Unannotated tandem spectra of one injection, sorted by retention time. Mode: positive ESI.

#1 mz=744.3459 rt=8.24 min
187.0723 27
189.0881 36
205.0856 60
206.0827 36
223.0993 36
233.0811 72
251.0911 100
269.1008 91
270.1060 25
290.1323 27
308.1538 28
403.2110 33
575.3516 45
636.3700 25
684.5139 31
687.4772 51
688.4708 34
742.5201 62

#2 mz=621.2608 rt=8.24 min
148.9267 48
163.1052 48
173.1137 52
226.9531 86
240.9588 51
248.1387 51
253.1105 55
265.9668 62
282.0452 49
311.3021 85
324.1748 46
340.3735 53
533.3766 54
577.3287 72
577.9697 53
619.4097 100
619.4355 88
619.7117 63

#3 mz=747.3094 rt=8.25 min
187.0780 29
189.0942 20
205.0860 34
223.0929 25
226.9451 23
233.0793 76
251.0920 100
252.0987 24
269.1016 40
359.2235 20
403.2073 25
515.3286 22
575.3630 26
635.3689 22
687.4707 38
688.4806 29
744.5322 21
745.5447 42

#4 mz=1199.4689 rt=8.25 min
158.9683 60
219.1749 100
220.1775 65
226.9455 64
265.9584 58
301.1596 56
304.9812 57
329.2614 62
454.8337 58
512.8481 58
522.7706 56
563.2227 57
655.8409 68
676.3349 57
730.2957 56
899.6204 69
921.5969 93
923.6223 78

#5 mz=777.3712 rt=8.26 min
176.0721 54
223.0671 60
226.9511 55
249.1178 57
285.0060 53
305.9482 65
344.7923 47
379.9476 48
420.8701 47
422.1531 49
433.8214 49
441.2900 49
538.3891 47
612.4745 49
617.3307 64
663.4161 47
775.5244 100
775.6437 48

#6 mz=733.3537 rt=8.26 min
147.0841 71
163.1122 100
205.1238 59
242.1589 67
319.2734 54
324.0063 55
369.1094 66
411.1200 54
546.2868 54
618.8250 59
649.4498 66
657.1565 59
658.6522 59
699.1110 72
716.9467 61
730.5206 82
731.5126 87
731.5770 58

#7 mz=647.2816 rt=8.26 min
121.0124 71
128.9523 51
137.0071 53
193.0489 57
211.0811 56
218.0925 50
243.9430 53
371.2538 51
471.2484 58
474.3019 70
475.3010 66
524.2825 48
568.2831 56
568.3401 74
587.4319 64
587.4444 61
588.3989 51
645.4756 100

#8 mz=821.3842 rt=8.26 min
135.0065 74
137.9942 51
217.1002 76
226.9573 100
305.1272 53
353.8422 58
378.3045 54
427.7451 56
456.2780 69
477.3060 60
504.2265 56
600.3696 56
661.4901 54
816.8389 67
818.5674 82
818.9733 53
819.5849 86
819.6740 65

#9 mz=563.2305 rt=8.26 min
107.9699 47
135.0017 46
156.9847 31
158.0262 33
158.9646 43
185.8894 41
186.9518 35
226.9636 51
227.0201 36
282.2825 34
295.0124 37
302.2104 36
387.8087 40
482.1551 37
505.0536 50
560.2839 31
560.4250 39
561.3863 100

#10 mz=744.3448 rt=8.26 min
187.0740 40
189.0873 26
205.0861 79
215.0644 23
233.0801 83
251.0917 100
252.0961 48
269.1010 60
308.1529 52
403.2132 34
463.2248 26
515.3338 27
572.3878 25
576.3467 24
684.5150 35
687.4782 64
688.4739 42
742.5193 58

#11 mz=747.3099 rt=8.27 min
161.0956 21
187.0749 21
205.0855 31
223.0980 21
233.0794 33
251.0898 100
252.0904 31
269.1009 47
270.1046 20
381.2168 18
403.2138 19
413.2686 25
463.2372 17
575.3622 18
687.4754 52
688.4800 29
744.5249 28
745.5398 31

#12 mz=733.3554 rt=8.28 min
96.0177 75
129.9871 69
139.0716 55
163.1075 61
181.0825 75
184.0080 56
226.9558 97
242.2980 64
243.9444 89
250.1537 64
293.1704 100
349.2445 59
410.2604 87
602.5556 59
616.0400 71
616.0993 56
688.5625 59
717.7774 72

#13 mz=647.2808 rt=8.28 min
147.0381 49
155.0157 43
172.1172 42
173.1554 56
177.1156 56
193.0532 43
200.8646 45
211.0604 87
234.2189 42
304.1577 42
474.2878 57
475.2999 100
533.2794 45
535.3383 64
536.3246 61
587.4402 92
625.4365 64
645.4896 62

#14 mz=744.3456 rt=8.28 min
159.0791 22
187.0736 27
189.0873 29
205.0869 50
215.0674 22
223.0957 30
233.0814 44
234.1467 29
251.0901 100
269.0986 92
308.1510 38
403.2103 34
463.2180 24
572.3910 22
635.3717 24
684.5180 31
687.4824 73
742.5166 39

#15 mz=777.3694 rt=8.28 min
129.9871 58
193.0195 57
249.0742 64
252.8823 65
350.1973 58
355.0558 59
371.1788 65
380.8943 78
394.2626 61
433.1041 58
439.2933 71
441.3000 100
497.2473 72
506.2838 64
603.3907 61
656.7273 71
771.5299 59
774.5023 67

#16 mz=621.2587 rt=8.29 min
107.0453 67
129.0901 55
158.9631 49
163.1075 56
171.0718 56
171.1343 49
174.0102 73
184.8865 53
217.9335 53
219.1752 50
270.0489 55
281.0897 63
284.2885 72
481.2460 62
618.7054 58
619.3943 100
619.4392 88
619.4977 73

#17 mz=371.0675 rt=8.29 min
100.0711 24
104.0682 18
163.8557 30
209.0329 33
279.0879 32
283.2561 30
284.2618 19
285.2627 17
324.3213 51
325.3240 31
337.1881 23
368.4314 93
368.9637 21
369.2918 33
369.3461 32
369.4276 100

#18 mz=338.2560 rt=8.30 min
95.0861 55
97.1003 30
107.0849 72
109.1014 46
111.0833 50
114.0919 69
121.1008 67
123.1164 47
125.0937 65
135.1184 100
137.1313 30
139.1128 32
142.1227 32
149.1339 97
150.1387 31
153.1282 32
163.1452 30
170.1511 30

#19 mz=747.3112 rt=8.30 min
177.0920 28
187.0746 56
205.0843 24
206.0880 20
215.0688 27
223.0961 24
233.0793 48
251.0914 96
269.1015 100
403.2101 21
413.2663 23
460.2591 23
575.3539 36
684.5078 20
687.4794 48
688.4807 29
744.5401 36
745.5392 41

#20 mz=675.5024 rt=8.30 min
109.0999 20
111.1172 26
121.1022 25
125.1313 16
151.1474 14
153.1286 13
184.1670 34
198.1855 25
205.1921 13
212.1960 12
254.2513 16
268.2629 14
303.3051 35
304.3103 18
321.3145 29
322.3184 17
338.3417 100
339.3456 30

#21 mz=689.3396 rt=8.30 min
127.1483 68
133.0937 98
165.0962 61
226.9569 64
256.8859 78
349.2669 76
353.2656 73
398.9793 64
434.8497 61
489.1062 64
517.3149 63
521.3015 66
545.4773 64
622.4141 68
658.3555 63
681.2915 61
685.5475 75
686.4421 100

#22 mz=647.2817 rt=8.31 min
151.0324 13
152.9979 11
211.0620 22
243.1191 11
252.0507 11
276.2062 14
307.1083 12
346.1459 13
363.1733 11
375.8116 12
475.3046 15
535.3198 34
573.2896 11
587.4249 15
606.4503 11
633.3555 12
644.9987 14
645.4807 100

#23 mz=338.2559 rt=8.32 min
95.0871 49
97.1025 77
107.0863 87
109.1008 36
111.0811 51
111.1168 37
114.0909 20
114.1267 26
121.1008 53
123.1200 23
125.0948 66
128.1064 43
135.1151 100
137.1345 25
139.1104 33
142.1231 33
149.1279 20
321.3297 25

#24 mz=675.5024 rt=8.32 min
100.0792 33
114.0954 24
119.9878 23
121.1000 24
135.1227 26
212.2016 34
255.2555 29
256.9020 25
296.2927 27
315.2181 25
321.3169 65
322.3176 30
323.3046 24
338.3410 100
339.3438 35
592.2868 29
673.0420 23
673.7650 24

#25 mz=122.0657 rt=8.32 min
106.0647 100
107.0719 90
108.0630 17

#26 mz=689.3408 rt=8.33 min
95.0898 75
178.0743 68
184.8056 60
185.1358 72
216.9272 54
265.9635 56
273.7576 62
303.9949 69
343.2235 56
369.2357 74
377.2563 75
427.2061 77
620.8962 63
670.2618 84
675.6091 100
686.4376 87
686.6359 99
687.5089 59

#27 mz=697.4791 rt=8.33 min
163.0772 14
176.1884 13
226.9615 14
276.1171 12
278.9819 15
282.2859 12
283.8698 14
311.2932 30
312.2913 13
360.3253 100
361.3233 30
371.1656 13
431.2097 13
491.2702 16
657.5291 14
694.4920 15
695.4900 19
695.5819 14

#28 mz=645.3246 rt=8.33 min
116.9917 66
118.9928 48
121.0150 100
155.0159 57
172.1253 59
173.9763 49
193.0552 55
260.0762 52
327.1917 55
391.2927 70
475.3058 64
535.3213 69
609.4344 52
610.3633 55
633.1357 55
642.4359 54
643.4364 53
643.4797 83

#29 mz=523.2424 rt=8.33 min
135.0827 78
177.0559 56
184.8858 85
186.8757 40
244.8827 76
296.9813 100
298.3445 82
299.3452 76
317.1185 55
371.1656 35
385.1839 60
386.9000 24
480.2865 84
516.1165 69
520.3572 69
521.3295 58

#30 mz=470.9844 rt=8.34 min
116.0538 23
128.1422 8
133.0915 9
135.0040 7
166.8783 8
172.1153 100
173.1227 16
195.9858 7
197.9784 7
268.8143 8
284.0186 10
288.0327 10
298.1519 8
306.2371 8
403.3484 8
468.3489 7
469.3243 7
469.3932 7

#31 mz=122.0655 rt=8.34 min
104.0602 31
106.0650 100
106.9589 34
107.0744 76
108.0754 39

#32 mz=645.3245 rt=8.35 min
121.0122 100
122.0149 63
137.0074 86
137.9989 59
139.0263 64
153.0019 94
162.9044 56
211.0605 56
212.0566 58
251.0517 67
273.1815 53
288.1611 72
362.7211 56
447.6634 64
535.3167 67
587.4129 69
643.4988 66
643.5543 57

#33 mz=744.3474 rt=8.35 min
177.0920 29
205.0832 76
215.0648 29
233.0789 46
251.0898 100
269.1002 68
280.1564 33
308.1640 30
309.1522 31
379.2224 28
403.2091 46
460.2724 32
572.3864 30
630.3945 30
684.5233 51
687.4718 60
688.4760 28
742.5184 40

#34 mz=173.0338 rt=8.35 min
118.0639 31
128.0634 38
130.0668 40
140.0239 14
144.0824 40
145.0791 100
156.9821 29
157.0923 47
159.0920 87
160.1020 26

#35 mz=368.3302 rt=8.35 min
131.0855 76
162.9882 78
184.8867 93
189.1597 76
268.2990 69
268.9872 62
284.2957 78
285.0075 78
299.7347 87
301.9129 64
313.8485 31
324.3262 89
325.3402 100
366.2624 76

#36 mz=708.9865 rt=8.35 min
118.9957 12
218.9250 10
264.1133 11
273.1421 10
351.2972 10
440.1952 11
441.1477 11
551.8876 13
592.3883 10
607.9415 12
639.4561 11
674.4158 11
687.7173 12
705.5062 33
706.4688 11
707.0106 10
707.1647 100
707.4811 18

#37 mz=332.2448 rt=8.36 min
129.9940 38
170.0920 42
212.0595 34
215.1165 34
240.2646 100
252.9869 5
271.1033 45
301.1768 24
316.1975 40
319.1133 27
330.3528 46

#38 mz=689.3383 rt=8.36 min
133.9861 44
137.1352 38
143.9988 47
226.9574 41
265.9623 52
282.8344 50
301.1180 38
308.9037 43
392.3171 41
537.4011 37
551.3314 37
559.3090 37
645.6765 39
685.4072 39
686.4118 72
686.4576 100
687.5555 45
687.7538 47

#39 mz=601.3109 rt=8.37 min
158.9406 71
158.9648 100
178.9915 77
179.9968 74
180.9781 79
196.9958 69
213.0041 72
226.9632 65
241.0388 68
244.9260 68
283.0920 65
288.9452 63
349.7431 74
393.2556 72
515.3475 77
598.3944 66
599.4000 88
599.6616 63

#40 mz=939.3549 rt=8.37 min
145.0970 42
146.9706 49
158.9682 42
205.7997 40
219.1736 100
223.0937 44
242.9189 66
269.8658 41
298.1448 48
301.1808 45
330.2296 41
375.2484 45
441.2227 45
473.2375 43
612.8039 44
616.4206 44
661.4155 52
881.5863 41

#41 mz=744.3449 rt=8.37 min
205.0807 60
223.0884 51
233.0808 91
244.1278 58
251.0919 67
262.1436 69
269.1024 100
308.1474 72
460.2651 45
463.2198 42
520.2849 44
632.4094 54
635.3737 44
661.4843 55
684.5186 55
685.5042 60
685.5221 56
742.5325 98

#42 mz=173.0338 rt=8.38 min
117.0454 39
118.0552 33
127.0563 14
145.0774 36
154.0830 29
157.0851 89
159.0947 100
160.1069 29

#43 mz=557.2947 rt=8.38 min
202.0511 41
226.9778 51
283.2583 42
337.1590 38
340.6947 42
345.1949 43
357.1628 42
357.1967 59
432.1396 50
488.3362 42
498.0199 38
520.4247 42
535.4694 39
553.8812 40
554.3605 64
554.8811 51
555.3713 100
555.4014 87

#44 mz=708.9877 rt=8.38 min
152.9930 42
173.0769 56
181.9459 44
226.9535 44
227.9504 43
231.1708 44
284.8091 60
333.2238 44
473.2461 48
490.7140 54
593.3696 51
661.4229 45
662.4476 50
672.3908 47
672.4683 56
706.5217 100
707.1636 99
707.4557 58

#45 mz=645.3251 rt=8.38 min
121.0145 59
123.0128 37
134.9993 39
137.0094 100
155.0282 41
156.9820 37
163.1254 37
211.0623 58
335.2504 39
349.3524 41
371.1742 53
392.2961 38
531.8326 43
613.4052 39
620.4170 37
641.8282 36
642.4331 36
643.3858 44

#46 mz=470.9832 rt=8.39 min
112.9520 13
116.0521 96
117.0561 10
129.9848 16
146.8934 10
169.0190 11
172.1134 100
173.1174 42
174.1084 14
175.1120 9
194.9821 9
205.0894 13
352.1068 9
435.2149 14
435.3353 9
453.1371 15
468.4783 9
469.3791 24

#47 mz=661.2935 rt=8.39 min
179.0653 36
199.0887 38
207.0613 32
225.0750 89
227.1968 34
252.3003 32
267.0711 32
312.2848 45
353.3141 39
371.1780 33
391.3161 32
437.2079 65
546.4490 37
549.3315 100
550.3375 95
550.7890 36
551.3497 47
572.3796 38

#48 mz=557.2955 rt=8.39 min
123.1187 73
129.9894 72
135.0039 73
185.8919 78
224.8718 75
239.0807 68
270.2714 70
308.1135 63
311.2972 70
319.7035 67
425.1718 65
427.2632 65
466.7912 62
478.0293 67
489.5508 78
554.3689 100
554.8530 63
555.3666 88

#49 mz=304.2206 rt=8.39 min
98.9177 14
202.8099 12
212.2375 100
231.1981 16
288.1676 16
291.1042 13
302.1340 17
302.2067 20
302.3312 4

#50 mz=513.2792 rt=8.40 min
116.0527 100
159.0033 41
172.1167 98
175.9690 46
209.0818 57
214.9587 48
243.9365 53
257.1506 54
281.7274 64
289.9000 40
320.8754 40
337.2138 40
356.2644 49
429.3020 41
471.1054 47
510.3427 43
510.8484 60
511.3546 73

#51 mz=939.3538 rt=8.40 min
129.9826 72
158.9606 64
216.9270 76
219.1664 61
243.9293 79
265.9697 67
281.9379 64
301.8954 61
320.8575 65
377.1244 61
393.2953 83
431.8252 64
432.8763 61
504.2662 72
554.0260 65
607.8134 62
649.4694 100
937.6497 96

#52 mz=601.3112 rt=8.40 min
121.0648 49
144.0775 50
160.9643 42
193.1163 41
194.9940 73
198.0090 47
260.8725 55
266.9118 55
268.0934 56
299.3453 45
404.3160 45
439.3768 44
506.2077 43
598.8909 46
599.3923 100
599.4402 73
599.6859 49
601.3197 51

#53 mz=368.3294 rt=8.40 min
129.9032 19
200.0362 89
201.0988 63
226.0164 48
252.0696 65
269.9770 100
284.2954 61
290.8224 9
322.3101 54
324.3177 81
324.3428 100
334.1144 74
353.1234 63
365.7519 65
365.9917 61
366.3154 50

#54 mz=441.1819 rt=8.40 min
100.0731 68
152.1964 77
173.9945 62
238.0509 100
311.3043 61
315.1542 54
347.1611 36
351.1104 46
351.2036 79
371.1606 62
372.1589 68
373.1617 84
374.2890 66
415.2094 45
417.2437 54
438.2241 59
438.2511 80
439.2224 59

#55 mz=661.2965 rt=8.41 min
129.9894 16
151.0762 18
179.0680 37
180.0678 16
197.0768 50
225.0759 100
265.0700 27
325.0828 21
377.1918 58
411.2932 16
419.2067 21
437.2108 60
489.3157 27
512.3475 20
549.3380 72
550.3395 31
577.8782 19
607.3853 22

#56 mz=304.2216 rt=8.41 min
117.0260 44
122.0940 43
148.1065 34
172.0990 36
172.1199 28
212.2389 100
213.2365 40
241.2367 46
244.1201 39
287.1719 17
290.1441 45
290.1814 28

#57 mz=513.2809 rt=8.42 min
98.9930 87
109.0999 81
129.1444 100
132.9904 91
144.1445 70
172.1190 100
181.9460 67
184.9678 89
217.0648 69
226.9500 98
229.1027 96
301.1421 70
373.1810 69
394.8676 89
399.2458 72
439.1684 69
471.1099 76
511.3055 80

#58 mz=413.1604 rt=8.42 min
115.0344 35
116.0506 49
151.9731 64
173.1214 45
217.9366 33
263.0824 57
269.1700 56
269.9771 39
278.9916 51
302.1376 44
369.1627 48
371.1616 100
373.1503 42

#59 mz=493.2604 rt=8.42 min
140.9982 21
158.9632 36
207.0837 15
267.9957 15
269.1360 30
270.1408 38
301.9681 17
330.7978 19
343.1310 15
358.1400 15
374.3430 24
381.2606 100
382.2608 43
383.2520 17
426.8027 15
476.4556 15
490.3174 16
491.4286 18

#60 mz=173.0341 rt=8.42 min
115.0536 37
126.0466 36
129.0670 42
132.0694 43
142.0684 27
142.0992 30
145.0802 100
146.0840 30
146.1273 11
156.0820 42
157.0968 45
158.0932 38
159.0875 44
159.1063 58
170.0893 44

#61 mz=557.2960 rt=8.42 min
124.1190 34
135.0063 53
184.8947 34
187.0987 43
197.9699 38
217.0560 35
284.8159 38
311.2868 35
320.8719 37
440.3328 44
471.3518 43
509.2529 36
511.5370 40
553.8801 81
554.3774 100
554.8762 57
555.3105 38
555.3621 38

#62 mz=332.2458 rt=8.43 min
132.0831 29
237.0817 4
240.1899 27
240.2624 100
242.1123 10
243.1694 20
261.1266 34

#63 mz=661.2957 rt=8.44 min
151.0796 35
152.0743 13
179.0703 41
207.0722 17
211.1330 14
225.0771 68
226.9509 19
364.1703 13
377.1935 13
437.2140 19
438.2178 40
489.3077 14
545.3100 13
549.3378 100
550.3310 25
551.3339 16
601.4341 33
626.8461 18

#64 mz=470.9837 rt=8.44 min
103.9810 11
116.0518 56
117.0562 13
129.9939 10
150.1166 11
172.1145 75
173.1167 18
174.1078 17
183.0240 9
184.8802 12
208.0787 10
210.0672 9
286.0398 10
339.3333 9
400.0972 11
406.2032 11
469.2326 12
469.3875 100

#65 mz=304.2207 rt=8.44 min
149.0262 35
167.9934 35
172.1121 16
212.2362 100
213.2354 53
228.9220 16
234.1306 35
249.7242 9
272.1199 28
275.1521 31
287.1670 28
302.2656 27

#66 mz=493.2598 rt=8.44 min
149.9411 44
167.0531 35
223.1290 39
225.1316 45
239.0562 36
246.1642 33
269.1365 47
270.1471 33
270.2431 26
276.7986 32
323.1898 47
336.7974 41
370.0504 43
381.2541 100
382.2625 39
383.2792 29
385.3979 32
422.2101 35

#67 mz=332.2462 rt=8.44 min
104.9859 37
161.0906 26
171.1031 25
206.8375 36
212.2275 41
237.7870 27
239.2932 26
240.2647 100
240.7238 16
259.1300 29
288.1306 25
315.1578 17
317.1608 26
330.2405 26

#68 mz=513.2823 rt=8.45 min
107.9719 79
140.1416 74
158.9571 69
242.9460 51
243.9335 53
318.8110 53
327.1663 49
363.7830 68
371.1500 59
422.3492 60
426.0711 59
473.0817 49
475.2009 54
484.0576 56
484.5263 71
510.3448 68
511.3390 65
511.3999 100

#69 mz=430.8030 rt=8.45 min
116.9722 32
125.0987 33
142.1230 30
153.0004 21
158.9618 59
226.9629 22
248.1573 25
252.8761 27
311.2889 100
312.2966 30
313.2986 20
314.3033 32
315.7658 22
316.1302 24
325.0781 12
325.1642 18
344.1456 31
393.2004 18

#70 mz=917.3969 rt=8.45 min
145.8099 64
162.0393 56
164.1998 57
229.9259 61
239.0070 60
248.9135 56
293.9432 59
305.0993 100
351.1041 64
403.9481 55
633.3411 65
677.9839 97
745.4952 78
789.9892 70
857.5992 63
857.6132 62
914.6600 59
915.6064 83

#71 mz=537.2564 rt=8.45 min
122.0962 74
129.9858 100
167.0249 78
200.9437 72
203.9965 74
205.0895 67
238.7270 81
243.0856 70
266.9964 87
369.1321 81
369.2086 74
379.1835 72
406.3958 76
413.2693 74
466.9161 78
492.2761 72
534.3602 67
534.8433 74

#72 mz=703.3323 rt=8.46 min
158.9621 58
159.9692 29
226.9503 80
257.2401 35
266.9672 29
310.3220 30
320.1558 29
349.1146 29
367.1331 49
461.2462 43
479.2613 45
481.2681 43
519.4946 30
591.0762 29
591.3877 100
592.3851 78
600.6370 30
618.4682 30

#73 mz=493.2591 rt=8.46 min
129.9849 27
151.0374 37
175.0989 33
218.8690 21
225.8878 23
231.0045 23
235.0238 26
269.1238 22
270.2257 29
347.2021 33
352.0958 24
381.2611 100
382.2583 28
384.2618 22
425.3444 23
429.3352 29
437.2353 31
446.2159 23

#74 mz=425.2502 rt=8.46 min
149.0554 79
162.9882 85
171.1396 100
184.8920 85
196.1038 98
207.7602 75
255.0646 25
355.1648 87
357.1554 13
359.1441 55
386.1797 70
421.8831 30
423.2209 64

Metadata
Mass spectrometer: maXis
Method: Bruker maXis qTOF, C18, positive ESI, data-dependent MS/MS
Material: Cyclo(tryptophyltryptophyl)
Run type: standard
Extract: methanol
Project: Pretwick Phytochemical Library (NIH)
Repository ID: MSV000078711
